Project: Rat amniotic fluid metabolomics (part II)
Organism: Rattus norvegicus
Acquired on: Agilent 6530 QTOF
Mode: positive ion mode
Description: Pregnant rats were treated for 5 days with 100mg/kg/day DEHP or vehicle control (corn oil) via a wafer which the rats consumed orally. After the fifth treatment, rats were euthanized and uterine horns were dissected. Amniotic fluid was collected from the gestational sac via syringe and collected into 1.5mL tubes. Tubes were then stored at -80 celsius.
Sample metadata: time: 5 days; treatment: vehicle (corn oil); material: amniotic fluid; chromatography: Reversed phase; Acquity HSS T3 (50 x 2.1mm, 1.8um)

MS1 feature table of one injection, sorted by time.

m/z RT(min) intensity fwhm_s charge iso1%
129.026 19.24 3.5e3 15 - -
128.987 19.24 8.7e3 530 - -
299.162 19.24 6.8e3 4 1 24
139.974 19.24 1.9e3 4 - -
273.182 19.30 8.7e3 7 1 19
139.970 19.30 2.2e3 6 - -
274.183 19.34 1.9e3 3 - -
293.208 19.35 2.7e3 4 - -
309.207 19.38 5.7e3 5 - -
235.167 19.39 2.7e3 6 - -
139.969 19.42 2.3e3 10 - -
151.036 19.43 2.8e3 151 - -
140.961 19.47 2.6e3 9 - -
726.787 19.48 4.2e3 6 - -
129.027 19.48 3.8e3 52 - -
726.988 19.48 3.6e3 6 - -
726.587 19.49 3.8e3 6 - -
727.191 19.49 2.1e3 7 - -
143.029 19.49 2.3e3 5 - -
908.235 19.50 1.9e3 7 - -
139.973 19.51 2.0e3 17 - -
251.200 19.54 4.9e3 3 - -
606.331 19.54 8.8e3 5 1 35
267.191 19.54 3.2e3 13 - -
289.178 19.55 4.2e3 6 1 23
597.331 19.55 2.2e3 5 - -
983.679 19.55 2.0e3 3 1 66
293.207 19.56 2.7e3 5 - -
329.154 19.57 2.1e3 6 - -
384.216 19.58 1.8e3 3 - -
325.203 19.59 2.4e3 6 - -
178.580 19.61 2.6e3 4 - -
583.257 19.61 2.3e3 7 - -
113.964 19.63 5.3e3 505 - -
185.590 19.63 4.7e3 4 2 25
277.183 19.63 3.5e3 6 - -
393.161 19.63 3.2e3 5 - -
194.594 19.63 2.7e3 5 - -
200.024 19.65 2.8e3 138 - -
479.339 19.66 3.1e3 6 1 44
501.320 19.66 3.0e3 6 1 40
267.193 19.67 1.9e3 5 - -
136.041 19.68 1.9e3 10 - -
142.972 19.69 4.7e3 23 - -
249.184 19.69 2.0e3 15 - -
178.093 19.71 7.1e3 4 - -
221.152 19.71 2.1e3 7 - -
178.590 19.72 2.0e3 5 - -
349.063 19.73 2.9e3 4 1 23
267.189 19.73 1.9e3 9 - -
258.279 19.74 2.3e3 6 - -
253.178 19.77 2.5e3 8 - -
173.971 19.78 1.9e3 12 - -
325.201 19.79 4.5e3 6 - -
156.990 19.79 2.4e3 58 - -
317.148 19.83 2.9e3 4 - -
363.151 19.84 4.2e3 4 1 22
358.171 19.84 3.7e3 5 - -
57.071 19.84 2.4e3 4 - -
159.072 19.84 2.2e3 4 - -
321.238 19.84 1.9e3 21 - -
257.111 19.84 2.8e3 6 - -
296.222 19.84 2.4e3 6 - -
337.235 19.85 4.0e3 17 - -
257.107 19.86 2.9e3 4 - -
298.134 19.86 1.9e3 7 - -
299.124 19.87 3.8e3 6 1 21
298.131 19.87 2.1e3 4 - -
797.487 19.87 2.0e3 5 1 68
691.446 19.88 6.1e3 4 1 48
211.102 19.88 3.3e3 6 - -
596.306 19.88 2.1e3 7 - -
311.137 19.88 2.0e3 4 - -
321.229 19.88 1.9e3 4 - -
379.247 19.88 1.9e3 4 - -
280.665 19.88 1.8e3 5 - -
628.371 19.88 1.8e3 3 2 60
301.179 19.89 9.7e3 7 2 27
463.341 19.89 7.6e3 5 1 35
445.333 19.89 6.6e3 5 1 34
624.315 19.89 4.7e3 5 1 49
961.696 19.89 4.2e3 4 1 66
519.309 19.89 3.8e3 5 1 31
565.803 19.89 3.5e3 4 - -
526.410 19.89 3.1e3 4 1 48
774.491 19.89 2.6e3 4 2 96
512.397 19.89 2.5e3 5 - -
740.495 19.89 2.3e3 3 2 99
581.278 19.89 2.1e3 4 - -
521.983 19.89 2.1e3 3 - -
560.288 19.89 1.9e3 5 2 65
583.291 19.89 1.9e3 5 - -
805.477 19.89 1.9e3 3 2 78
743.501 19.89 1.8e3 5 2 106
520.839 19.89 7.6e3 4 2 71
622.302 19.89 4.4e3 5 - -
612.293 19.89 3.5e3 6 - -
337.230 19.89 3.2e3 3 - -
335.224 19.89 2.3e3 5 - -
561.294 19.89 2.3e3 5 1 40
613.286 19.89 2.1e3 6 - -
321.693 19.89 1.8e3 6 - -
569.297 19.90 2.6e3 5 1 43
625.311 19.90 2.1e3 7 - -
623.315 19.90 2.0e3 4 - -
144.981 19.95 3.3e3 7 - -
372.310 19.95 1.9e3 5 - -
140.961 19.96 2.6e3 4 - -
321.237 19.96 2.1e3 8 - -
142.029 19.99 2.7e3 2 - -
156.990 19.99 2.5e3 30 - -
332.332 19.99 2.3e3 7 1 33
655.277 19.99 1.9e3 6 1 48
328.143 20.00 2.4e3 5 - -
140.068 20.01 2.5e3 106 - -
185.995 20.01 1.9e3 7 - -
392.236 20.03 2.4e3 5 1 29
208.077 20.06 3.5e3 5 - -
415.146 20.06 2.3e3 5 - -
228.589 20.07 8.1e3 4 2 25
271.167 20.08 3.6e3 5 - -
365.137 20.09 9.3e3 4 1 27
185.100 20.09 2.3e3 5 - -
285.148 20.09 3.0e3 5 1 20
263.171 20.10 3.2e3 3 1 21
387.171 20.11 2.0e3 5 - -
757.356 20.12 4.2e3 5 1 48
142.033 20.13 2.4e3 9 - -
310.236 20.15 2.9e3 5 - -
319.227 20.18 1.9e3 5 - -
321.237 20.19 2.1e3 6 - -
140.962 20.20 2.7e3 5 - -
142.032 20.22 2.5e3 4 - -
221.152 20.24 2.0e3 7 - -
142.973 20.25 4.4e3 34 - -
194.118 20.28 3.2e3 87 - -
173.969 20.28 2.0e3 8 - -
266.208 20.29 2.4e3 6 - -
129.029 20.29 3.6e3 7 - -
267.194 20.31 2.0e3 16 - -
265.183 20.31 1.8e3 4 - -
143.031 20.32 2.8e3 49 - -
255.197 20.33 2.8e3 6 - -
143.031 20.34 3.3e3 28 - -
332.331 20.37 4.1e3 7 1 25
222.182 20.38 2.9e3 4 - -
139.972 20.38 2.0e3 43 - -
200.201 20.39 5.8e3 5 1 18
345.170 20.40 3.0e3 5 1 28
289.178 20.40 2.7e3 8 - -
112.988 20.41 1.8e3 47 - -
188.917 20.42 1.9e3 11 - -
140.961 20.46 2.8e3 4 - -
249.181 20.48 2.4e3 7 - -
86.960 20.48 2.2e3 79 - -
163.075 20.49 5.7e3 9 - -
211.568 20.49 2.5e3 7 - -
142.031 20.52 2.5e3 3 - -
282.278 20.55 3.5e3 4 - -
322.271 20.55 2.9e3 4 - -
142.976 20.56 3.9e3 22 - -
277.199 20.57 1.8e3 5 - -
267.179 20.60 3.5e3 5 - -
140.962 20.60 3.0e3 6 - -
295.221 20.61 1.8e3 19 - -
156.989 20.63 2.6e3 38 - -
152.948 20.63 2.2e3 122 - -
302.072 20.67 3.5e3 9 - -
249.184 20.67 2.5e3 9 - -
579.293 20.68 7.9e3 3 1 41
363.114 20.68 6.1e3 4 1 29
200.083 20.68 4.2e3 5 2 26
324.219 20.68 3.2e3 5 - -
317.120 20.68 2.1e3 5 - -
179.572 20.68 2.1e3 5 - -
57.071 20.69 6.7e3 5 - -
317.116 20.69 2.3e3 5 - -
273.184 20.69 1.8e3 6 - -
267.176 20.73 4.9e3 4 1 20
313.145 20.75 8.5e3 4 1 16
91.054 20.75 3.5e3 5 - -
339.248 20.75 2.5e3 5 - -
139.974 20.76 1.9e3 12 - -
174.961 20.81 1.9e3 4 - -
142.033 20.82 2.5e3 8 - -
317.116 20.83 2.9e3 4 - -
179.571 20.84 8.1e3 5 2 21
363.112 20.84 7.4e3 4 - -
200.084 20.84 6.5e3 4 2 24
324.220 20.84 3.5e3 3 - -
129.027 20.84 3.5e3 47 - -
319.221 20.84 2.8e3 7 - -
261.046 20.84 2.1e3 5 - -
57.071 20.85 4.2e3 5 - -
117.957 20.88 1.9e3 35 - -
423.250 20.89 1.9e3 5 - -
309.231 20.94 1.9e3 11 - -
683.320 20.95 4.7e3 4 1 45
235.167 20.96 2.0e3 4 - -
302.305 20.97 6.3e3 5 1 21
